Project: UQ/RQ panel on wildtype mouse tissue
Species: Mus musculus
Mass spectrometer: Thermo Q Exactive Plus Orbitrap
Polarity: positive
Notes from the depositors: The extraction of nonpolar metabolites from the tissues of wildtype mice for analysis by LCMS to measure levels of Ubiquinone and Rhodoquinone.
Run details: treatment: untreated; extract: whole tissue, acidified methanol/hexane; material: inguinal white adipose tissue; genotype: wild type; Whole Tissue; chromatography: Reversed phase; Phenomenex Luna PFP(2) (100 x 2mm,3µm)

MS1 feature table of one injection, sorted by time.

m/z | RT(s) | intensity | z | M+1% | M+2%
611.6 | 341 | 1.1e4 | - | - | -
781.6 | 343 | 9.2e3 | - | - | -
644.5 | 343 | 2.5e4 | - | - | -
972.8 | 343 | 1.5e4 | - | - | -
687.5 | 343 | 1.5e4 | - | - | -
614.8 | 343 | 1.2e4 | - | - | -
729.5 | 343 | 1.1e4 | - | - | -
623.5 | 344 | 2.7e4 | 1 | 49 | -
766.5 | 344 | 2.5e4 | - | - | -
699.4 | 344 | 1.5e4 | - | - | -
782.7 | 344 | 1.2e4 | - | - | -
830.7 | 344 | 1.2e4 | - | - | -
697.4 | 344 | 1.1e4 | - | - | -
854.7 | 344 | 9.5e3 | - | - | -
666.7 | 344 | 9.1e3 | - | - | -
697.6 | 344 | 8.8e3 | - | - | -
610.6 | 344 | 2.0e4 | - | - | -
610.2 | 344 | 2.0e4 | - | - | -
984.7 | 344 | 1.6e4 | - | - | -
616.6 | 344 | 1.4e4 | - | - | -
682.5 | 344 | 1.0e4 | - | - | -
725.5 | 344 | 9.5e3 | - | - | -
882.8 | 345 | 2.8e4 | - | - | -
856.7 | 345 | 2.7e4 | - | - | -
621.5 | 345 | 2.1e4 | - | - | -
622.5 | 345 | 1.5e4 | - | - | -
958.8 | 345 | 1.4e4 | - | - | -
960.2 | 345 | 1.2e4 | 1 | 82 | -
696.4 | 345 | 1.1e4 | - | - | -
625.5 | 345 | 8.8e3 | - | - | -
919.2 | 346 | 1.4e4 | - | - | -
700.5 | 346 | 1.1e4 | - | - | -
650.7 | 346 | 9.1e3 | - | - | -
932.8 | 346 | 3.0e4 | - | - | -
619.5 | 346 | 2.6e4 | - | - | -
983.7 | 346 | 2.5e4 | - | - | -
789.6 | 346 | 1.4e4 | - | - | -
704.5 | 346 | 1.3e4 | - | - | -
763.5 | 346 | 1.1e4 | - | - | -
854.7 | 346 | 1.0e4 | - | - | -
728.5 | 346 | 1.0e4 | - | - | -
866.8 | 347 | 4.7e4 | - | - | -
636.6 | 347 | 3.4e4 | 1 | 20 | -
741.5 | 347 | 9.3e3 | - | - | -
766.5 | 347 | 2.2e4 | - | - | -
649.5 | 347 | 2.2e4 | - | - | -
933.2 | 347 | 1.8e4 | - | - | -
945.2 | 347 | 1.6e4 | - | - | -
724.5 | 347 | 1.0e4 | - | - | -
647.5 | 348 | 4.1e4 | 1 | 41 | -
906.8 | 348 | 3.9e4 | - | - | -
973.8 | 348 | 1.5e4 | - | - | -
932.2 | 348 | 1.4e4 | - | - | -
846.7 | 348 | 1.4e4 | - | - | -
920.2 | 348 | 1.3e4 | 1 | 62 | -
802.8 | 348 | 1.3e4 | - | - | -
674.5 | 348 | 1.0e4 | - | - | -
646.7 | 348 | 9.3e3 | - | - | -
637.7 | 349 | 1.7e4 | 1 | 58 | -
994.7 | 349 | 1.5e4 | - | - | -
698.4 | 349 | 1.5e4 | - | - | -
829.6 | 349 | 1.4e4 | - | - | -
784.8 | 349 | 1.1e4 | - | - | -
624.5 | 349 | 1.1e4 | - | - | -
856.8 | 349 | 1.1e4 | - | - | -
719.5 | 349 | 1.0e4 | - | - | -
820.6 | 349 | 9.5e3 | - | - | -
626.6 | 349 | 9.3e3 | - | - | -
661.5 | 350 | 1.3e4 | - | - | -
928.2 | 350 | 1.2e4 | - | - | -
776.7 | 350 | 9.1e3 | - | - | -
758.7 | 351 | 1.6e4 | 1 | 46 | -
854.7 | 351 | 3.4e4 | 1 | 60 | -
774.6 | 351 | 1.4e4 | - | - | -
628.5 | 352 | 2.6e4 | - | - | -
629.5 | 352 | 2.3e4 | - | - | -
673.5 | 352 | 1.8e4 | - | - | -
623.4 | 352 | 1.6e4 | - | - | -
883.2 | 352 | 1.4e4 | - | - | -
656.5 | 352 | 1.2e4 | - | - | -
621.5 | 352 | 3.2e4 | 1 | 63 | -
827.7 | 352 | 2.9e4 | - | - | -
610.6 | 352 | 1.9e4 | - | - | -
820.7 | 352 | 1.9e4 | - | - | -
924.2 | 352 | 1.7e4 | - | - | -
605.5 | 352 | 1.4e4 | - | - | -
643.4 | 352 | 1.3e4 | - | - | -
648.4 | 353 | 3.2e4 | - | - | -
672.5 | 353 | 2.2e4 | - | - | -
897.2 | 353 | 1.4e4 | 1 | 65 | -
771.6 | 353 | 1.3e4 | - | - | -
715.5 | 353 | 9.3e3 | - | - | -
665.5 | 354 | 4.1e4 | - | - | -
674.4 | 354 | 3.4e4 | - | - | -
869.2 | 354 | 1.2e4 | - | - | -
870.2 | 354 | 1.1e4 | - | - | -
950.2 | 354 | 9.8e3 | - | - | -
797.7 | 354 | 4.1e4 | 1 | 60 | -
621.4 | 354 | 3.5e4 | - | - | -
613.6 | 354 | 3.2e4 | - | - | -
671.5 | 354 | 2.7e4 | - | - | -
657.5 | 354 | 2.6e4 | - | - | -
631.5 | 354 | 2.4e4 | - | - | -
910.2 | 354 | 2.4e4 | - | - | -
659.5 | 354 | 2.2e4 | 1 | 57 | -
847.8 | 354 | 2.2e4 | - | - | -
828.7 | 354 | 2.1e4 | - | - | -
687.5 | 354 | 1.7e4 | - | - | -
882.2 | 354 | 1.7e4 | - | - | -
721.5 | 354 | 1.5e4 | - | - | -
633.6 | 354 | 1.2e4 | - | - | -
830.6 | 354 | 1.2e4 | - | - | -
792.7 | 355 | 3.0e4 | 1 | 58 | -
628.5 | 355 | 2.7e4 | - | - | -
602.6 | 355 | 2.4e4 | - | - | -
629.5 | 355 | 2.3e4 | - | - | -
908.2 | 355 | 1.3e4 | - | - | -
781.6 | 355 | 9.3e3 | - | - | -
960.7 | 355 | 2.7e4 | - | - | -
895.2 | 355 | 2.2e4 | 1 | 65 | -
716.6 | 355 | 1.7e4 | - | - | -
704.5 | 355 | 1.4e4 | - | - | -
949.2 | 356 | 1.5e4 | - | - | -
828.7 | 356 | 1.4e4 | - | - | -
765.5 | 356 | 9.5e3 | - | - | -
936.2 | 357 | 2.8e4 | 1 | 74 | -
672.5 | 357 | 2.3e4 | - | - | -
781.2 | 357 | 4.3e4 | 1 | 49 | 23
771.6 | 357 | 3.2e4 | 1 | 58 | -
923.2 | 357 | 2.6e4 | - | - | -
776.6 | 357 | 1.8e4 | - | - | -
659.5 | 357 | 1.7e4 | - | - | -
833.6 | 357 | 9.2e3 | - | - | -
640.6 | 359 | 3.9e4 | 1 | 55 | -
858.7 | 359 | 2.0e4 | - | - | -
903.2 | 359 | 1.3e4 | - | - | -
829.6 | 359 | 1.2e4 | - | - | -
625.5 | 359 | 8.7e3 | - | - | -
602.5 | 359 | 2.1e4 | - | - | -
862.7 | 360 | 1.5e4 | - | - | -
605.5 | 360 | 1.5e4 | 1 | 51 | -
836.7 | 360 | 1.4e4 | - | - | -
794.6 | 360 | 1.1e4 | - | - | -
675.5 | 360 | 1.6e4 | - | - | -
774.6 | 360 | 1.4e4 | - | - | -
966.8 | 360 | 1.1e4 | - | - | -
626.6 | 360 | 9.6e3 | - | - | -
674.5 | 360 | 9.1e3 | - | - | -
704.5 | 361 | 1.3e4 | - | - | -
611.6 | 361 | 1.2e4 | - | - | -
714.6 | 361 | 1.2e4 | - | - | -
862.7 | 362 | 1.5e4 | - | - | -
651.5 | 362 | 1.3e4 | - | - | -
700.6 | 362 | 1.1e4 | - | - | -
646.8 | 362 | 1.0e4 | - | - | -
950.8 | 362 | 3.6e4 | - | - | -
880.8 | 362 | 1.8e4 | - | - | -
626.6 | 362 | 1.0e4 | - | - | -
829.6 | 362 | 1.0e4 | - | - | -
920.8 | 363 | 2.9e4 | - | - | -
700.4 | 363 | 1.3e4 | - | - | -
684.6 | 363 | 1.1e4 | - | - | -
682.5 | 363 | 9.8e3 | - | - | -
615.6 | 363 | 3.7e4 | - | - | -
995.7 | 363 | 2.5e4 | 1 | 59 | -
613.6 | 363 | 2.1e4 | - | - | -
985.7 | 363 | 1.8e4 | 1 | 96 | -
659.5 | 363 | 1.8e4 | - | - | -
625.5 | 363 | 1.5e4 | - | - | -
638.6 | 363 | 1.0e4 | - | - | -
763.5 | 363 | 9.3e3 | - | - | -
921.2 | 363 | 9.2e3 | - | - | -
666.7 | 364 | 2.2e4 | - | - | -
611.6 | 364 | 2.2e4 | - | - | -
629.5 | 364 | 2.2e4 | - | - | -
723.5 | 364 | 2.0e4 | - | - | -
732.6 | 364 | 1.9e4 | - | - | -
766.6 | 364 | 1.6e4 | - | - | -
605.5 | 364 | 1.6e4 | - | - | -
974.8 | 364 | 1.4e4 | 1 | 86 | -
817.5 | 364 | 1.3e4 | - | - | -
656.5 | 364 | 1.1e4 | - | - | -
623.5 | 365 | 2.5e4 | - | - | -
832.7 | 365 | 1.8e4 | - | - | -
979.8 | 365 | 1.5e4 | 1 | 95 | -
646.8 | 365 | 1.2e4 | - | - | -
758.6 | 365 | 1.1e4 | - | - | -
837.7 | 366 | 3.1e4 | - | - | -
855.6 | 366 | 2.7e4 | - | - | -
662.5 | 366 | 1.4e4 | - | - | -
696.6 | 366 | 1.2e4 | - | - | -
857.7 | 367 | 3.0e4 | - | - | -
666.6 | 367 | 2.8e4 | 1 | 45 | -
637.4 | 367 | 1.2e4 | - | - | -
742.6 | 367 | 1.0e4 | - | - | -
636.4 | 367 | 1.0e4 | - | - | -
779.6 | 367 | 9.3e3 | - | - | -
798.7 | 367 | 8.8e3 | - | - | -
833.7 | 367 | 1.7e4 | 1 | 75 | -
657.5 | 367 | 1.5e4 | - | - | -
829.6 | 367 | 1.4e4 | - | - | -
624.5 | 367 | 1.2e4 | - | - | -
692.6 | 367 | 1.1e4 | - | - | -
837.7 | 368 | 3.4e4 | 1 | 65 | -
616.6 | 368 | 1.7e4 | - | - | -
862.7 | 368 | 1.3e4 | - | - | -
687.5 | 368 | 1.0e4 | - | - | -
648.5 | 368 | 9.6e3 | - | - | -
612.6 | 368 | 3.7e4 | 1 | 53 | -
811.7 | 368 | 1.2e4 | - | - | -
636.6 | 369 | 2.1e4 | 1 | 56 | -
626.6 | 369 | 1.6e4 | - | - | -
698.4 | 369 | 1.4e4 | - | - | -
834.7 | 369 | 1.2e4 | - | - | -
605.5 | 369 | 1.1e4 | - | - | -
806.7 | 369 | 9.8e3 | - | - | -
654.6 | 370 | 2.2e4 | 1 | 62 | -
621.5 | 370 | 2.0e4 | - | - | -
610.2 | 370 | 1.9e4 | - | - | -
952.8 | 370 | 1.8e4 | - | - | -
644.5 | 370 | 1.8e4 | - | - | -
670.6 | 370 | 1.8e4 | - | - | -
704.5 | 370 | 1.7e4 | - | - | -
848.8 | 370 | 1.1e4 | - | - | -
758.6 | 370 | 1.0e4 | - | - | -
623.5 | 370 | 2.6e4 | 1 | 52 | -
657.5 | 370 | 1.7e4 | - | - | -
661.5 | 370 | 1.3e4 | 1 | 60 | -
980.8 | 370 | 8.7e3 | - | - | -
613.6 | 371 | 2.5e4 | - | - | -
696.6 | 371 | 1.8e4 | 1 | 35 | -
694.6 | 371 | 1.8e4 | - | - | -
656.5 | 371 | 1.1e4 | - | - | -
697.4 | 371 | 1.1e4 | - | - | -
817.6 | 371 | 1.1e4 | - | - | -
609.5 | 371 | 9.6e3 | - | - | -
641.6 | 372 | 4.1e4 | - | - | -
602.5 | 372 | 2.3e4 | - | - | -
654.6 | 372 | 1.9e4 | - | - | -
648.5 | 372 | 1.7e4 | - | - | -
608.6 | 372 | 1.3e4 | - | - | -
830.6 | 372 | 9.2e3 | - | - | -
673.5 | 373 | 2.1e4 | - | - | -
774.6 | 373 | 1.6e4 | - | - | -
649.5 | 373 | 1.6e4 | 1 | 54 | -
958.7 | 373 | 1.1e4 | - | - | -
794.6 | 373 | 9.7e3 | - | - | -
609.6 | 373 | 8.7e3 | - | - | -
857.7 | 373 | 2.6e4 | - | - | -
611.6 | 373 | 2.5e4 | - | - | -
629.5 | 373 | 2.4e4 | - | - | -
962.7 | 373 | 2.4e4 | - | - | -
848.8 | 373 | 1.7e4 | - | - | -
989.7 | 373 | 9.7e3 | - | - | -
798.6 | 373 | 9.1e3 | - | - | -
758.6 | 373 | 9.0e3 | - | - | -
638.6 | 374 | 4.3e4 | - | - | -
696.6 | 374 | 1.7e4 | - | - | -
771.6 | 375 | 1.4e4 | - | - | -
618.6 | 375 | 1.1e4 | - | - | -
910.2 | 375 | 1.0e4 | - | - | -
676.4 | 375 | 3.3e4 | - | - | -
804.6 | 375 | 1.3e4 | - | - | -
754.5 | 375 | 9.4e3 | - | - | -
926.8 | 376 | 2.9e4 | - | - | -
821.7 | 376 | 1.8e4 | - | - | -
898.2 | 376 | 1.1e4 | - | - | -
938.2 | 376 | 2.2e4 | 1 | 74 | -
696.6 | 376 | 1.9e4 | 1 | 64 | -
675.4 | 376 | 1.5e4 | - | - | -
951.2 | 376 | 1.2e4 | 1 | 96 | -
657.5 | 377 | 1.7e4 | - | - | -
774.6 | 377 | 1.3e4 | - | - | -
651.4 | 378 | 2.1e4 | - | - | -
833.6 | 378 | 1.2e4 | 1 | 50 | -
918.2 | 378 | 1.2e4 | - | - | -
826.7 | 378 | 3.2e4 | - | - | -
628.5 | 378 | 2.9e4 | - | - | -
818.6 | 378 | 9.6e3 | - | - | -
905.2 | 379 | 1.2e4 | - | - | -
600.5 | 379 | 3.7e4 | - | - | -
650.4 | 379 | 3.6e4 | - | - | -
644.5 | 379 | 2.6e4 | - | - | -
925.2 | 379 | 2.6e4 | 1 | 63 | -
829.7 | 379 | 2.3e4 | 1 | 68 | -
884.2 | 379 | 1.3e4 | - | - | -
654.6 | 379 | 1.3e4 | - | - | -
885.2 | 379 | 1.3e4 | - | - | -
636.6 | 379 | 1.2e4 | - | - | -
641.6 | 380 | 2.6e4 | - | - | -
766.5 | 380 | 2.5e4 | - | - | -
688.5 | 380 | 2.4e4 | - | - | -
854.7 | 380 | 2.3e4 | - | - | -
912.2 | 380 | 2.2e4 | 1 | 75 | -
615.6 | 380 | 1.6e4 | - | - | -
897.2 | 380 | 1.6e4 | - | - | -
659.5 | 380 | 1.5e4 | - | - | -
682.6 | 380 | 1.3e4 | - | - | -
674.5 | 380 | 1.2e4 | - | - | -
774.6 | 380 | 1.2e4 | - | - | -
871.2 | 380 | 1.1e4 | - | - | -
805.6 | 380 | 9.7e3 | - | - | -
624.4 | 381 | 1.5e4 | - | - | -
872.2 | 381 | 1.0e4 | - | - | -
697.7 | 381 | 2.2e4 | - | - | -
611.6 | 381 | 2.1e4 | - | - | -
623.4 | 381 | 1.4e4 | - | - | -
766.6 | 381 | 1.4e4 | - | - | -
977.7 | 381 | 9.9e3 | - | - | -
794.7 | 382 | 1.1e4 | - | - | -
799.7 | 383 | 2.0e4 | - | - | -
849.8 | 383 | 1.6e4 | - | - | -
700.5 | 383 | 9.1e3 | - | - | -
815.7 | 383 | 2.9e4 | 1 | 57 | -
641.6 | 383 | 2.6e4 | 1 | 28 | -
899.2 | 383 | 1.5e4 | - | - | -
774.6 | 383 | 1.4e4 | - | - | -
729.5 | 383 | 9.9e3 | - | - | -
698.6 | 383 | 9.4e3 | - | - | -
639.6 | 384 | 3.1e4 | - | - | -
674.4 | 384 | 1.3e4 | - | - | -
656.5 | 384 | 1.2e4 | - | - | -
618.6 | 384 | 1.1e4 | - | - | -
800.7 | 384 | 1.0e4 | - | - | -
849.8 | 384 | 8.8e3 | - | - | -
758.6 | 385 | 1.2e4 | - | - | -
702.4 | 386 | 3.2e4 | - | - | -
694.6 | 386 | 1.4e4 | 1 | 57 | -
833.6 | 386 | 1.3e4 | - | - | -
683.6 | 386 | 1.0e4 | - | - | -
862.7 | 386 | 1.0e4 | - | - | -
654.6 | 386 | 1.6e4 | - | - | -
670.6 | 386 | 1.5e4 | - | - | -
689.5 | 386 | 1.2e4 | - | - | -
771.6 | 386 | 9.9e3 | - | - | -
644.5 | 387 | 1.9e4 | - | - | -
628.5 | 388 | 2.6e4 | - | - | -
657.5 | 388 | 1.7e4 | - | - | -
652.6 | 388 | 9.3e3 | - | - | -
608.6 | 388 | 9.0e3 | - | - | -
636.6 | 389 | 1.9e4 | - | - | -
610.2 | 389 | 1.6e4 | - | - | -
943.7 | 389 | 4.0e4 | - | - | -
950.8 | 389 | 3.6e4 | 1 | 73 | -
726.5 | 389 | 2.5e4 | - | - | -
775.6 | 389 | 2.2e4 | - | - | -
654.6 | 389 | 2.0e4 | - | - | -
659.5 | 389 | 1.8e4 | - | - | -
958.7 | 389 | 1.7e4 | - | - | -
651.5 | 389 | 1.3e4 | - | - | -
728.5 | 389 | 9.8e3 | - | - | -
714.7 | 389 | 9.5e3 | - | - | -
641.6 | 390 | 3.0e4 | 1 | 26 | -
657.5 | 390 | 2.2e4 | - | - | -
757.6 | 390 | 1.6e4 | - | - | -
771.6 | 390 | 1.5e4 | 1 | 78 | -
757.5 | 390 | 1.4e4 | - | - | -
988.7 | 390 | 1.3e4 | 1 | 76 | -
817.5 | 390 | 1.3e4 | - | - | -
850.7 | 390 | 1.3e4 | - | - | -
646.8 | 390 | 1.2e4 | - | - | -
997.8 | 390 | 1.1e4 | - | - | -
683.6 | 390 | 1.1e4 | - | - | -
608.6 | 390 | 9.8e3 | - | - | -
790.6 | 390 | 9.8e3 | - | - | -
862.7 | 390 | 9.6e3 | - | - | -
824.6 | 390 | 9.3e3 | - | - | -
694.6 | 391 | 1.9e4 | - | - | -
625.5 | 391 | 1.3e4 | - | - | -
661.5 | 392 | 1.5e4 | - | - | -
615.6 | 392 | 3.6e4 | - | - | -
926.8 | 392 | 3.3e4 | - | - | -
667.6 | 392 | 2.9e4 | - | - | -
644.5 | 392 | 2.3e4 | - | - | -
843.7 | 392 | 1.9e4 | - | - | -
943.7 | 393 | 3.5e4 | - | - | -
601.5 | 393 | 3.3e4 | - | - | -
657.5 | 393 | 2.1e4 | - | - | -
659.5 | 393 | 2.0e4 | - | - | -
675.5 | 393 | 1.7e4 | - | - | -
960.7 | 393 | 1.1e4 | - | - | -
608.6 | 393 | 9.4e3 | - | - | -
851.7 | 394 | 3.4e4 | - | - | -
858.7 | 394 | 2.5e4 | - | - | -
629.5 | 394 | 2.5e4 | - | - | -
928.7 | 394 | 2.2e4 | - | - | -
624.6 | 394 | 1.7e4 | 1 | 39 | -
771.6 | 394 | 1.6e4 | - | - | -
781.6 | 394 | 1.3e4 | - | - | -
981.8 | 394 | 1.2e4 | - | - | -
743.5 | 394 | 1.1e4 | - | - | -
695.6 | 394 | 9.2e3 | - | - | -
636.6 | 395 | 2.1e4 | 1 | 44 | -
611.6 | 395 | 2.6e4 | - | - | -
632.7 | 395 | 2.3e4 | - | - | -
901.7 | 395 | 2.0e4 | - | - | -
843.7 | 395 | 1.8e4 | - | - | -
832.6 | 395 | 1.1e4 | - | - | -
654.6 | 396 | 2.0e4 | - | - | -
845.6 | 396 | 1.4e4 | - | - | -
